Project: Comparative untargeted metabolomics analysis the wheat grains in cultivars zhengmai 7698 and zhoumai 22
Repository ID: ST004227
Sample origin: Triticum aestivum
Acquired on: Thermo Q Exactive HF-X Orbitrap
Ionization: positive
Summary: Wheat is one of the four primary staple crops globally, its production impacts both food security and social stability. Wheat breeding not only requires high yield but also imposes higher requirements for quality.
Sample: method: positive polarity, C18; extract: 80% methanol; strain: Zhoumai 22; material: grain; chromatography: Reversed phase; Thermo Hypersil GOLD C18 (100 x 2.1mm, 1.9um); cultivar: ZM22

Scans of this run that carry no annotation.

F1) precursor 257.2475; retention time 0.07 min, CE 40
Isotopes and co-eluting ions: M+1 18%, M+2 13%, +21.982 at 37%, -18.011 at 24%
strong (>30%): 57.0705 257.2444 69.0704 159.1179 217.2149 71.0859 88.0765 203.0455

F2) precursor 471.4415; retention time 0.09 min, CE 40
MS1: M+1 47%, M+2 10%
strong (>30%): 218.8603 245.2296
medium (5-30%): 300.9469 300.9808 362.3626 169.0356 428.3820 450.4890

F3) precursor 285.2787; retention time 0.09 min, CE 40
strong (>30%): 93.0372 75.0268 117.0734 91.0578 59.0318
medium (5-30%): 245.2303 77.0423 73.0475 57.0706 61.0111 285.2753 105.0735 67.9229 130.1556 199.0573 89.0895

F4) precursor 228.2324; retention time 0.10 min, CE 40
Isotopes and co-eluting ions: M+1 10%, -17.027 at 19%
strong (>30%): 228.2318 219.8764
medium (5-30%): 57.0706 91.0578 93.8658

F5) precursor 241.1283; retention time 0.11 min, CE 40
strong (>30%): 181.0502 109.0287 232.0974 123.0091 127.0375
medium (5-30%): 85.8884 51.9847

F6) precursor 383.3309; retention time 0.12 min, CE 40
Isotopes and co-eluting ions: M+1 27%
strong (>30%): 219.2033 383.3302
medium (5-30%): 300.9590 252.9502

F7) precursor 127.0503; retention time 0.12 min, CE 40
strong (>30%): 62.3951 87.4490 121.7715

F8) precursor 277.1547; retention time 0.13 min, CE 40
strong (>30%): 217.1808 277.1534 217.2068
medium (5-30%): 114.0913 81.0707 98.1035 101.0167 111.0208 93.9781

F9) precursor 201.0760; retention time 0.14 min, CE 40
strong (>30%): 113.0238 101.9279 171.8034 78.0392

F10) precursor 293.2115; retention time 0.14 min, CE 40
strong (>30%): 247.9288 249.9587 157.0970 82.0895

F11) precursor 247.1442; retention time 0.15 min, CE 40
strong (>30%): 218.8419 218.8693 247.1425 100.0762 135.1158 121.1012 93.0703
medium (5-30%): 81.0702 98.0742 215.0338

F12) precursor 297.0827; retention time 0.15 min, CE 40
strong (>30%): 256.7235 99.0440 171.0105 109.0250 73.0467

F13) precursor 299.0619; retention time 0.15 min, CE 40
strong (>30%): 57.0707 204.9921 238.7948 201.1906 69.0704 74.0672

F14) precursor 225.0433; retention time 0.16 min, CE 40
strong (>30%): 216.1257 225.0427 216.1515
medium (5-30%): 52.0464 165.0545 66.0611

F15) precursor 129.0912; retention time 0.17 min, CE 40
strong (>30%): 62.3427 102.4904

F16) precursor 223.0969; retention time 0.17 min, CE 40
strong (>30%): 209.0119 167.0858 148.0759 133.1015 163.0390 93.0703
medium (5-30%): 105.0707 91.0543 99.0449 191.0025

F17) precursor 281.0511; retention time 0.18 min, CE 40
strong (>30%): 266.9998 73.0471 95.0855 232.0101 186.9639 109.1012 101.9550 203.2107

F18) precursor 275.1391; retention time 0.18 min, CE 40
strong (>30%): 275.1384
medium (5-30%): 253.7633 208.8503 137.1126 194.8387

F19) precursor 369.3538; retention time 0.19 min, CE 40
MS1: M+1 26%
strong (>30%): 219.9309
medium (5-30%): 256.6777 83.7176 98.6409 64.4364 166.7297 167.2963 54.8523 65.2340

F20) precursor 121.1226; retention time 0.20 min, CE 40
strong (>30%): 117.5172 58.2946 62.3741 92.1933 103.7328

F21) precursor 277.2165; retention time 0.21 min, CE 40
strong (>30%): 277.2169 114.0915 269.3073 67.9851 87.0197

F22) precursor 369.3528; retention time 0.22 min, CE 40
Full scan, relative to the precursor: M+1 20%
strong (>30%): 221.5786 221.5549 300.9452 288.6781 168.2457 88.4176 251.2311 253.6215 65.1397 56.9812 157.2173 217.6758

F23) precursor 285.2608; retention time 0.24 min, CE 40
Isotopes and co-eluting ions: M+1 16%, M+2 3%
strong (>30%): 93.0371 75.0265 218.0271 117.0733 59.0319 91.0578
medium (5-30%): 245.2294 77.0422 73.0474 61.0112 69.0706 105.0730 119.0883 219.8859

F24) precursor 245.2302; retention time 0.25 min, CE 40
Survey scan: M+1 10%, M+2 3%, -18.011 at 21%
strong (>30%): 219.1052 245.2274
medium (5-30%): 163.0756 54.0549

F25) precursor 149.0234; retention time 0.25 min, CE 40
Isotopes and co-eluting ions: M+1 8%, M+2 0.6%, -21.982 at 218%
strong (>30%): 145.9198 126.8396 75.0951 110.1515

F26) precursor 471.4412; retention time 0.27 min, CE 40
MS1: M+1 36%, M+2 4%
strong (>30%): 300.9627 245.2281 215.1015 148.9518 420.9308 468.1287

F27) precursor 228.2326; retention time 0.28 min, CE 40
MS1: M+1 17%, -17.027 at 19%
strong (>30%): 228.2327 216.8286
medium (5-30%): 163.1917 79.0157 159.0047 98.1212

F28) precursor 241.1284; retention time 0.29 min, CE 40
strong (>30%): 214.7684 181.0496 81.0342 83.0866 185.9863 229.9888 84.9610 151.0754
medium (5-30%): 126.9919 61.9039

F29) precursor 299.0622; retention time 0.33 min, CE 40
strong (>30%): 69.0704 87.9875 57.0708

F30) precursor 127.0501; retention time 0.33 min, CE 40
strong (>30%): 113.3652

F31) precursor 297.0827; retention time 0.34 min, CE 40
strong (>30%): 219.2912 58.7042 232.2414 97.2152 99.7782 96.3024
medium (5-30%): 127.8224

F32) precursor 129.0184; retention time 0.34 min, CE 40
strong (>30%): 62.3716 104.6676 106.0272 98.1568 96.6607 84.2872

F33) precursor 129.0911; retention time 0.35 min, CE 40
strong (>30%): 61.5617 113.6988 73.6689 59.7155 57.8339

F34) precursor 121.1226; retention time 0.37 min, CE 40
strong (>30%): 62.3399 99.2105 98.5474 89.2399 74.2927 80.3269 80.2380 93.7136

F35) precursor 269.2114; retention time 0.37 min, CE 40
strong (>30%): 221.5696 221.5453 175.3238 259.6777 173.6701 94.4313 97.1010 99.2463 251.6530 176.4233 55.8088 127.4356

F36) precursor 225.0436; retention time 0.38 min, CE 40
strong (>30%): 225.0434
medium (5-30%): 95.0856 52.9442 83.0502

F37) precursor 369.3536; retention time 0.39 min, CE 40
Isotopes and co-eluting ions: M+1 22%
strong (>30%): 218.8320 218.8589
medium (5-30%): 145.8806 159.1171

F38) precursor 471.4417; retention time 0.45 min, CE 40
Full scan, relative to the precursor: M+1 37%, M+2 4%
strong (>30%): 300.9652 167.0564 471.4398 244.0862

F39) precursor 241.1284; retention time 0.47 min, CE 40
strong (>30%): 181.0501 109.0292 204.9094 128.8468 76.9558

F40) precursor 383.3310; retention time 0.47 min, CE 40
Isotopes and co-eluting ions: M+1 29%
strong (>30%): 383.3293 300.9487
medium (5-30%): 81.0701 138.1047 222.1295 118.8673

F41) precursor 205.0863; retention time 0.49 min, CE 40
strong (>30%): 58.0659
medium (5-30%): 160.0751
weak (<5%): 146.0602 93.0702 69.0339 121.0650 149.0240 81.0341 108.0808 68.0502 85.0287 176.0697 189.0317 159.0819 127.0393 157.1057

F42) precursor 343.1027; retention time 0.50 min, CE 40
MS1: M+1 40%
strong (>30%): 181.0501 300.9630
medium (5-30%): 169.8310 191.2070 158.9869 166.8296

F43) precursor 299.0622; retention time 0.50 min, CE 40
strong (>30%): 57.0707 71.0862 197.9102 226.0684 103.0757

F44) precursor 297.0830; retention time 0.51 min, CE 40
strong (>30%): 217.7586
medium (5-30%): 121.9053 50.3026

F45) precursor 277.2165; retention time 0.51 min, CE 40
strong (>30%): 206.8877 207.8862 224.8982 263.8759 225.8969 262.8776 188.8773
medium (5-30%): 189.8758 178.8943 195.8959 234.8828 235.8817 177.8853 160.8845 252.8935 170.8667 196.8939 253.8920 179.8918 159.8747
weak (<5%): 171.8649 142.8618

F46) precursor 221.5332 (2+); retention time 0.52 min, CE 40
strong (>30%): 58.0658
medium (5-30%): 174.9005 192.9109 84.9602 160.0757 206.9282 148.0758
weak (<5%): 74.0606 174.9685 160.9236 215.9830 210.9221 156.8903 59.0692 90.9771 216.0099 132.9282 146.0597 178.9339 192.9795

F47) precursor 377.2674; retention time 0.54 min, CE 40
strong (>30%): 377.2673 232.9281 84.9602 158.9280 250.9388 214.8561
medium (5-30%): 214.9167 174.9011 176.9395 56.9657 186.9241 204.9339 300.9616 363.1238 214.8921 248.9012 362.8843 266.9142 192.9114 319.8447 105.9966 111.8541

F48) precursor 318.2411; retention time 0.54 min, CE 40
strong (>30%): 318.2431 56.9655 84.9603
medium (5-30%): 218.8687 276.8647 110.9754 300.9523 206.9303 224.9394 128.9862 294.8735 71.9525 192.9115 308.9002 160.9229 304.9041 143.0024 276.9037 120.0279 220.8845 178.9349 249.9695

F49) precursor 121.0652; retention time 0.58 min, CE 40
strong (>30%): 84.9603 111.0236
medium (5-30%): 97.0081 88.9530 58.9435 102.9705 104.9485 75.9460 91.9409 78.9978 92.9485 56.9658

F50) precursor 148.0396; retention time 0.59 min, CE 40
strong (>30%): 84.9600 111.0230 103.9395
medium (5-30%): 53.9397 82.0599 69.9505

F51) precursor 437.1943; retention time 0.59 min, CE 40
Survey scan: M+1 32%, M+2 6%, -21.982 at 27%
strong (>30%): 437.1905
medium (5-30%): 214.2216
weak (<5%): 214.2583 300.9488 214.1363 419.8469 214.1785 272.1562 367.7476 309.9905 118.8420 214.1096 64.0290 66.9087

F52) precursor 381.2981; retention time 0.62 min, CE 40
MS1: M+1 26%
strong (>30%): 381.3013 218.0344
medium (5-30%): 300.9728 51.9042 305.0053 84.9601 68.9637

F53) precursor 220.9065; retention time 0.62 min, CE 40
strong (>30%): 58.0658
medium (5-30%): 220.9059 160.0756 148.0759
weak (<5%): 192.9111 174.9006 74.0607 104.1074 202.8954 146.0600 156.8904

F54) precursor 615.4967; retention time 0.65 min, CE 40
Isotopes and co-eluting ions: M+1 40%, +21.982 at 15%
strong (>30%): 615.4955
medium (5-30%): 300.9680 445.2189 461.4010 175.8981 219.7596

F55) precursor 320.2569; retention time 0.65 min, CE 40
strong (>30%): 320.2582
medium (5-30%): 306.9070 216.8748 206.8880 208.8848 226.8943 274.8792 300.9709 305.8582 76.0903

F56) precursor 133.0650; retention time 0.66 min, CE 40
strong (>30%): 56.9430 104.9637 90.9482 72.9378 74.9533
medium (5-30%): 122.9742 118.9427 102.9478 88.9688 55.9352 86.9533 108.9582 118.9793 113.9633 102.9689 55.0655
weak (<5%): 100.9936

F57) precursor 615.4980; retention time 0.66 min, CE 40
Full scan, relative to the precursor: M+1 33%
strong (>30%): 615.4973
medium (5-30%): 611.5171 235.8628

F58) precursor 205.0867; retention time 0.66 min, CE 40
strong (>30%): 58.0658
medium (5-30%): 191.9723 177.9567 190.9977 145.9668
weak (<5%): 146.0599 163.9772 108.0809 159.0801 83.9306 188.0711 159.9464 127.9561

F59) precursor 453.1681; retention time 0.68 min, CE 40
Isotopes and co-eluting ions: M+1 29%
strong (>30%): 453.1624
medium (5-30%): 300.9486 300.9821 439.8390 105.0263 180.9643

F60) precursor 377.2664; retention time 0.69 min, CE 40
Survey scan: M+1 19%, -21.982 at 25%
strong (>30%): 377.2677 216.2059
medium (5-30%): 216.2326 300.9758 72.9377 345.8108 335.8562
weak (<5%): 161.8123

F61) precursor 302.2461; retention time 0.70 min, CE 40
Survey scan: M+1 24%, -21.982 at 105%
strong (>30%): 302.2470
medium (5-30%): 219.9851 164.1076 220.1702 220.0105 152.1072
weak (<5%): 72.9375 84.9601 216.8738 55.9349 90.9477 106.9905 132.0810 151.0273

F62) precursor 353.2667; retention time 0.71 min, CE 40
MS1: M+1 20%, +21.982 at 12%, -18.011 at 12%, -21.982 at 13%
strong (>30%): 353.2668
medium (5-30%): 300.9766

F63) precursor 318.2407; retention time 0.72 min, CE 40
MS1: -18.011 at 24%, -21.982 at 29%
strong (>30%): 318.2417 218.7950
medium (5-30%): 218.8697 208.8839 51.9408 82.9460 71.0425
